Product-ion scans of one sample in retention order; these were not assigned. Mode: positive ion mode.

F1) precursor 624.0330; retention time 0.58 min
289.942	30
331.951	29
351.958	20
393.970	37
415.971	20
455.984	36
475.992	27
477.988	60
540.004	155
541.005	20
558.015	46
622.029	999
624.035	27

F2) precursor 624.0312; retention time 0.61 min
393.971	50
413.978	28
415.971	24
455.985	30
475.994	32
477.987	76
540.005	148
541.011	22
558.017	44
622.029	999
624.030	22

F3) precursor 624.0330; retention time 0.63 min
289.943	32
331.953	32
393.970	51
413.975	20
415.972	27
455.986	44
475.991	51
477.989	74
540.005	161
541.007	21
558.015	59
622.029	999
624.033	31

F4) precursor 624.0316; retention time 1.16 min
331.951	24
393.969	32
413.977	24
415.970	30
455.985	32
475.990	38
477.987	51
540.004	125
558.013	48
622.029	999
624.032	31

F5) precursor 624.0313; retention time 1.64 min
351.957	22
393.970	38
413.976	27
455.985	33
475.993	32
477.989	59
540.006	135
541.007	22
558.016	48
622.029	999
624.031	26

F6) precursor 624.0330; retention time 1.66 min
331.952	23
393.969	47
413.976	26
415.970	21
455.986	30
475.993	36
477.988	65
540.006	140
541.007	25
558.017	55
622.029	999
624.031	30

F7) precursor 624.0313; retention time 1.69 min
331.952	28
333.950	24
393.970	45
413.977	40
415.972	39
455.988	39
475.992	57
477.988	85
540.004	155
541.006	22
558.014	57
622.029	999
624.032	27

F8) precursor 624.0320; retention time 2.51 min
289.940	20
331.954	29
393.970	36
413.977	30
415.971	28
455.986	42
475.991	28
477.987	64
540.004	144
541.006	22
558.016	72
622.029	999
624.033	30

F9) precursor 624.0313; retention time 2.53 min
331.953	28
393.969	50
413.976	29
415.971	25
455.986	34
475.994	58
477.988	79
540.004	159
541.007	24
558.014	48
622.029	999
624.035	32

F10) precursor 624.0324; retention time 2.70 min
289.943	21
393.969	33
413.976	26
415.971	23
455.986	31
475.993	43
477.988	63
540.004	162
558.014	54
622.029	999
624.036	34

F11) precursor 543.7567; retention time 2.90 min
97.028	73
145.049	98
175.113	67
267.180	61
347.089	124
412.315	61
413.326	70
446.324	125
448.333	86
462.339	57
463.196	60
463.325	70
463.686	63
479.134	123
535.759	89
536.259	80
543.757	999

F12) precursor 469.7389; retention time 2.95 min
126.127	39
127.038	47
145.050	67
251.178	86
269.187	48
347.092	41
389.170	150
389.666	109
390.176	40
413.322	33
430.332	98
431.331	52
432.345	48
452.219	33
460.733	164
461.234	53
461.733	48
462.231	27
469.739	999

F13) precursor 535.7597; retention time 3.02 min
97.029	33
112.076	37
115.039	29
127.038	32
133.048	29
133.098	29
145.050	65
163.059	37
251.181	52
269.191	30
412.318	25
414.332	60
430.328	43
432.339	30
446.327	26
455.186	96
455.691	46
456.190	31
457.203	66
457.711	35
479.137	39
526.754	90
527.253	56
527.763	435
528.260	215
528.764	115
529.267	32
535.760	999

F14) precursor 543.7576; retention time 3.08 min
97.029	13
114.090	14
133.049	14
145.049	34
163.059	16
175.111	66
267.172	20
285.185	31
325.180	15
329.084	18
347.094	31
412.320	59
413.322	15
428.315	36
429.318	15
446.325	70
447.327	28
462.318	18
463.188	27
463.689	14
478.240	19
479.136	21
495.127	24
526.238	13
534.752	71
535.248	27
535.750	19
543.757	999

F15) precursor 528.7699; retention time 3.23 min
115.040	99
127.041	53
133.051	48
144.140	56
145.048	256
161.131	73
163.059	158
169.102	53
223.061	70
253.194	46
273.217	59
416.352	150
417.356	86
430.331	61
431.327	79
432.346	248
433.348	160
447.740	93
457.204	194
457.705	92
458.209	68
479.135	52
519.763	98
520.265	83
520.771	47
521.259	59
527.244	50
528.770	999

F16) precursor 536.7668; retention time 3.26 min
134.094	49
136.111	42
145.048	68
147.116	67
159.120	42
161.131	47
163.056	53
410.297	74
430.325	43
432.346	106
457.203	159
457.710	120
465.203	76
465.706	46
506.739	76
521.760	197
522.264	92
522.763	85
525.254	56
527.249	45
527.764	223
528.268	191
528.772	76
529.273	48
534.258	87
534.755	204
535.255	161
536.768	999

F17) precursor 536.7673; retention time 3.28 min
133.048	69
134.097	185
135.099	68
145.050	138
161.131	70
392.291	80
410.305	81
432.350	63
455.685	67
457.201	163
457.710	88
479.136	60
521.761	164
522.267	130
524.756	113
525.260	121
525.752	101
526.259	70
526.757	89
527.255	60
527.760	267
528.264	105
528.766	87
533.765	206
534.262	348
534.752	573
535.256	372
536.767	999

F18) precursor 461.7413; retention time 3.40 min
109.028	30
114.090	39
127.039	37
145.050	67
146.050	29
147.055	24
157.101	53
163.058	53
253.194	51
301.178	37
347.098	36
390.176	75
390.679	39
414.336	133
415.340	39
416.348	25
426.300	23
444.311	59
452.732	100
453.235	86
453.733	29
461.742	999

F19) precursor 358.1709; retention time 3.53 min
97.029	323
145.050	301
147.116	226
158.996	602
161.028	243
161.131	999
162.135	244
170.995	306
176.031	401
182.033	419
191.038	474
194.997	207
201.006	617
219.017	660
242.054	688
248.054	270
255.210	880
256.215	336
257.058	316
261.026	472
263.058	317
273.026	229
273.220	652
274.226	238
279.040	420
308.074	325
316.263	353
329.084	238

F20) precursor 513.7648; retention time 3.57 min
97.029	90
115.039	72
127.039	116
145.051	195
163.058	95
255.210	95
295.107	62
398.344	78
399.342	54
414.338	71
416.353	869
417.352	117
442.200	92
442.708	59
447.748	64
504.755	100
505.264	141
513.765	999

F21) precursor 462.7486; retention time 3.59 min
124.115	47
161.134	68
162.133	46
391.184	143
391.682	92
416.347	113
444.306	59
453.743	68
454.240	98
454.742	64
462.748	999

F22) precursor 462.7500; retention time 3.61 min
127.036	53
145.048	57
255.218	57
391.182	157
391.689	114
416.350	142
453.741	91
454.748	70
460.295	61
461.241	52
462.749	999

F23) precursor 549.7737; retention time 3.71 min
99.043	33
127.039	51
145.045	31
161.130	110
187.059	43
205.070	79
255.209	69
273.221	29
416.352	222
417.352	41
478.208	78
478.709	59
479.715	33
540.768	99
541.269	63
541.762	39
547.296	31
547.352	28
549.776	999

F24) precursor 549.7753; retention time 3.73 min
109.029	37
114.090	37
127.037	71
133.047	58
145.050	51
147.119	31
161.131	91
187.057	77
205.071	81
255.211	95
256.212	35
273.222	42
276.999	37
398.333	31
416.350	248
417.352	54
457.204	53
478.209	112
478.708	97
484.257	32
521.154	39
540.774	157
541.265	137
541.779	65
549.775	999

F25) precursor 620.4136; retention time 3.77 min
125.992	102
161.131	76
163.059	91
255.209	135
267.943	80
269.934	98
289.942	102
311.951	79
331.953	145
333.949	96
351.958	120
373.965	85
393.969	223
395.967	105
413.976	140
415.973	165
416.351	250
417.353	89
455.985	262
457.983	92
475.993	296
477.987	467
540.004	999
541.009	125
558.014	441
602.402	82
603.408	80
620.414	728

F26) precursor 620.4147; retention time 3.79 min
125.990	153
163.060	92
248.919	84
248.981	68
269.934	111
287.946	71
289.940	117
331.951	216
351.961	133
353.956	90
393.968	317
413.974	191
415.973	143
416.349	177
417.352	89
446.327	80
455.984	304
457.980	89
475.991	284
476.991	82
477.984	499
540.004	999
541.005	178
558.016	387
559.022	93
578.404	80
602.029	80
620.411	354

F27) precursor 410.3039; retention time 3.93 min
161.134	29
183.115	40
363.062	34
398.339	54
408.238	34
408.285	204
410.303	999

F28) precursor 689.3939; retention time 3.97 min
109.065	49
115.039	48
126.126	64
127.038	104
133.103	57
145.049	126
155.107	50
161.130	71
163.058	71
255.208	104
273.222	47
291.192	53
398.345	79
416.350	999
417.354	227
418.357	71
446.323	53
578.404	59
610.830	55
644.841	55
648.839	65
653.850	77
664.854	66
673.863	67
681.857	74
682.352	64
682.868	301
683.372	180

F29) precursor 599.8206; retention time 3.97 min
115.040	31
119.082	30
125.095	44
133.051	45
135.119	43
145.051	55
146.106	35
147.116	32
155.105	54
161.132	43
165.130	30
171.100	50
189.123	39
255.178	30
255.211	64
273.152	42
273.221	42
291.200	51
313.130	42
339.176	34
398.338	48
414.338	40
416.350	999
417.353	383
418.356	63
430.332	34
578.402	40
599.820	131

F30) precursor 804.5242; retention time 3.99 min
114.090	49
126.127	61
145.102	106
159.116	44
161.134	79
163.109	54
173.093	55
191.107	109
209.116	136
255.209	169
256.210	57
273.217	54
353.155	114
398.336	49
416.352	90
417.349	58
786.508	139
787.529	96
802.515	53
804.523	999

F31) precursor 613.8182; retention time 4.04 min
114.092	23
124.111	24
127.039	28
145.050	33
147.116	31
159.116	20
161.132	89
163.062	18
171.101	65
189.112	20
255.209	28
273.221	19
297.131	24
315.143	46
333.153	20
416.350	264
417.353	80
418.356	30
479.136	30
538.794	18
542.250	57
542.755	41
547.797	36
548.300	46
604.810	98
605.311	56
605.811	36
613.817	999

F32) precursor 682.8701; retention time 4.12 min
97.029	61
115.038	64
127.038	69
131.087	57
145.048	74
147.115	59
161.131	108
163.110	76
255.210	79
273.187	116
416.350	999
417.353	411
479.133	77
611.820	67
612.327	86
638.844	62
655.862	64
656.351	80
664.863	138
665.356	206
665.864	58
672.856	57
673.866	371
674.368	293
674.866	112
675.368	53
681.352	56
682.870	703

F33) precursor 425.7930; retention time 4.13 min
105.069	45
131.087	42
134.095	84
136.110	74
143.085	63
147.080	48
147.114	82
149.092	44
157.100	56
161.131	136
163.109	45
175.111	117
185.134	52
239.180	73
255.173	52
255.211	69
267.172	75
273.184	114
273.219	198
274.223	61
398.341	144
399.343	40
408.324	283
409.328	99
410.305	142
416.351	999
417.353	267
418.350	45

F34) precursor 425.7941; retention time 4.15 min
105.069	62
114.090	54
121.102	48
131.085	55
136.111	101
137.095	59
145.098	63
147.115	52
161.132	57
173.100	56
175.110	88
238.173	62
239.177	123
245.187	61
251.175	52
255.212	167
267.172	78
273.185	182
273.220	169
274.188	56
398.342	220
408.323	119
409.331	51
410.301	87
416.350	999
417.354	327
418.363	87
423.193	50

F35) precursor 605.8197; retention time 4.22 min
97.028	86
109.100	133
115.036	105
119.084	99
121.098	94
127.039	134
133.104	55
137.094	55
145.101	140
147.116	123
159.119	79
161.129	105
181.122	66
183.118	61
191.109	54
255.209	90
273.220	171
299.143	54
300.151	68
416.350	999
417.353	328
534.252	65
534.754	92
535.244	63
596.814	81
597.315	93
597.817	52
605.821	586

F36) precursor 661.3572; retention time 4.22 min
127.038	70
131.084	48
145.050	46
159.116	75
161.132	43
163.112	33
185.137	45
255.209	41
256.212	46
273.185	77
273.220	43
285.178	37
287.163	39
291.190	43
398.340	70
416.351	999
417.355	292
418.354	68
435.234	40
446.332	38
458.365	37
578.404	52
643.341	47
651.851	105
652.350	46
652.856	40
659.849	70
661.363	114

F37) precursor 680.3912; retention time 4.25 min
97.030	54
114.090	54
115.039	63
124.112	47
127.037	62
145.048	115
145.101	69
147.116	46
159.115	89
161.132	107
255.211	65
273.185	76
273.217	47
291.195	64
311.151	50
398.342	77
416.350	999
417.353	323
435.249	53
479.136	74
611.828	45
638.828	43
664.860	113
665.362	70
665.857	59
673.868	351
674.366	226
674.869	119

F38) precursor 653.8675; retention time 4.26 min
119.085	62
127.039	63
131.085	50
133.102	32
145.101	68
147.077	43
151.112	35
155.108	49
159.114	43
161.130	66
163.112	39
237.160	50
245.186	40
255.173	40
255.210	99
256.213	64
273.182	137
273.219	70
274.185	32
347.189	37
380.331	43
398.342	62
416.352	999
417.355	319
418.358	57
430.322	43
435.237	61
578.402	64

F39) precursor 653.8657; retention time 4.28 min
109.028	58
109.098	76
121.103	57
145.048	64
145.100	55
147.079	72
161.095	62
161.131	100
245.194	55
255.208	131
273.186	108
273.217	71
291.195	105
398.341	186
414.335	90
416.352	999
417.354	350
578.403	114

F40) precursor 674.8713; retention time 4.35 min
124.111	65
127.038	65
135.079	67
145.049	85
145.100	60
147.119	96
161.132	61
255.208	224
257.191	65
273.181	85
273.224	245
274.222	86
398.342	82
399.339	54
416.351	999
417.355	190
578.396	55
612.325	67
631.345	60
656.861	68
657.358	114
657.863	62
664.860	51
665.359	55
665.865	210
666.366	130
666.876	173
674.873	398

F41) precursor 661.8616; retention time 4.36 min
97.030	59
99.046	49
121.065	55
127.039	56
145.050	99
161.131	79
163.111	44
175.109	51
255.208	95
273.186	118
273.222	80
274.219	53
289.180	58
351.214	43
353.220	60
398.345	73
414.338	88
416.350	999
417.353	301
418.358	51
419.250	57
578.413	64
644.354	58
651.849	102
652.853	121
659.847	73
661.862	144

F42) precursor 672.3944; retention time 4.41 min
109.031	53
121.100	36
126.127	33
127.038	61
145.047	48
145.100	57
159.115	50
161.131	52
229.161	33
273.182	52
273.220	70
275.197	37
289.180	38
329.082	38
398.339	41
399.347	38
416.352	999
417.355	296
418.358	46
611.819	69
612.321	42
630.842	36
631.346	46
656.860	124
657.364	106
665.867	223
666.367	97
666.867	74

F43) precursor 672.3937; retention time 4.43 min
97.029	47
107.082	55
133.101	41
145.050	66
145.100	38
149.095	41
159.117	39
161.132	46
255.207	76
273.182	49
273.219	61
275.198	41
398.340	65
414.332	48
416.351	999
417.355	323
418.357	60
419.243	49
611.819	43
647.861	43
648.359	54
656.864	258
657.365	224
657.864	52
665.350	39
665.866	354
666.366	122
666.869	72

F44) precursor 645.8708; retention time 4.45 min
109.100	43
115.041	76
117.068	65
127.039	82
145.050	122
145.099	97
159.118	58
163.059	43
163.109	83
173.132	83
183.114	69
201.157	51
255.210	65
256.210	58
257.187	96
273.219	125
398.343	110
416.351	999
417.355	378
418.355	53
419.241	57
643.321	46

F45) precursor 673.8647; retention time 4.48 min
114.090	78
124.111	82
126.128	71
127.038	55
145.051	82
145.100	101
161.131	85
217.159	58
255.208	81
273.182	116
273.219	112
274.188	57
398.339	79
416.351	999
417.353	306
435.236	59
479.134	75
612.323	75
655.853	62
656.862	63
657.362	99
657.864	61
664.858	308
665.359	162
665.864	273
666.364	146
666.871	100
673.864	895

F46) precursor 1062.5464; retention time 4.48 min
98.096	24
114.092	33
127.039	47
142.085	47
145.050	43
147.117	27
159.115	23
161.131	110
163.058	63
255.210	304
256.212	63
273.221	999
274.224	198
275.225	25
435.271	47
444.346	324
445.348	132
606.396	41
607.405	28

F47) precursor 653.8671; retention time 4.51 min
105.072	32
114.089	35
115.039	38
119.084	45
125.095	52
127.039	49
143.085	47
145.048	61
147.078	38
147.114	37
161.133	75
163.110	38
171.101	63
201.127	62
217.157	43
255.209	45
273.184	194
273.217	53
274.186	90
274.224	34
347.182	32
398.340	64
416.351	999
417.234	38
417.355	324
418.357	86
435.241	59
436.239	37

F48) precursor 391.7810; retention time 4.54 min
107.085	325
121.101	375
124.113	322
145.100	876
147.119	312
161.134	551
177.160	393
187.147	755
201.160	286
205.160	608
235.167	283
247.167	511
255.213	661
273.220	999
289.180	328
313.178	519

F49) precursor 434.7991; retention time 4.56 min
113.061	67
114.090	45
119.084	72
123.079	94
127.038	48
131.082	81
157.100	43
159.083	43
159.115	78
161.131	200
171.118	48
233.150	45
245.189	41
253.197	57
255.213	72
271.207	78
273.184	54
273.219	151
289.180	84
291.199	128
398.341	111
399.336	50
414.337	60
416.351	999
417.353	431
418.358	87
432.345	406
433.262	54

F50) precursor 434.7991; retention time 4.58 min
105.070	44
109.064	37
127.038	37
129.069	38
133.102	61
145.101	37
147.079	43
149.097	41
159.079	34
161.097	45
161.131	88
165.129	36
175.114	57
187.111	44
187.145	40
223.132	58
255.208	41
271.169	81
273.185	66
273.221	107
289.178	78
291.190	40
398.342	71
415.329	36
416.352	999
417.353	365
418.357	40
432.343	117

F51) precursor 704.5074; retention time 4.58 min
124.111	36
127.112	99
135.079	52
135.120	40
161.134	94
162.137	35
173.134	39
255.211	136
256.212	86
289.164	54
416.350	72
417.350	52
470.722	40
536.756	43
686.497	72
687.493	42
704.509	999

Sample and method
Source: Solanum lycopersicum
MS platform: maXis
Preparation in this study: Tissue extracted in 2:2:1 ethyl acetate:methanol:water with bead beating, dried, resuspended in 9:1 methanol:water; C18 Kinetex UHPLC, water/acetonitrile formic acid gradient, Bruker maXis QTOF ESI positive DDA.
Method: maXis QTOF, C18, positive mode
Material: dead petiole
Data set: 3D Nightshade MaXis
Accession: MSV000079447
